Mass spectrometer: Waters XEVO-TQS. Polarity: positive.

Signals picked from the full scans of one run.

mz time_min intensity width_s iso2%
709.829 6.00 2.9e6 6 -
195.164 6.00 2.4e6 30 -
164.697 6.00 1.7e6 13 -
190.299 6.02 3.8e6 75 -
709.893 6.02 3.7e6 6 -
128.214 6.02 3.3e6 22 -
216.605 6.02 3.1e6 23 -
117.013 6.02 2.4e6 13 -
137.815 6.02 2.2e6 12 -
143.255 6.02 2.1e6 7 -
137.495 6.02 2.0e6 5 -
288.419 6.02 2.0e6 11 -
216.861 6.03 3.8e6 145 -
216.541 6.03 2.5e6 24 -
202.908 6.03 2.4e6 10 -
176.346 6.03 2.4e6 12 -
127.574 6.03 2.3e6 7 -
127.702 6.03 2.2e6 4 -
256.993 6.03 2.1e6 8 -
138.007 6.05 2.7e6 11 -
183.899 6.05 2.6e6 22 -
143.127 6.05 2.5e6 42 -
75.346 6.05 2.3e6 15 -
149.336 6.07 3.5e6 44 -
129.878 6.07 2.7e6 21 -
238.815 6.07 2.2e6 19 -
128.150 6.08 3.0e6 31 -
120.470 6.08 2.5e6 7 -
132.631 6.08 2.2e6 7 -
138.071 6.08 2.2e6 15 -
160.409 6.08 1.8e6 10 -
249.056 6.08 1.7e6 8 -
134.615 6.10 3.8e6 16 -
272.994 6.10 2.2e6 11 -
178.074 6.10 2.2e6 7 -
161.305 6.12 3.8e6 151 -
130.134 6.12 2.8e6 27 -
163.481 6.12 2.7e6 16 -
190.235 6.12 2.3e6 7 -
228.702 6.12 2.2e6 7 -
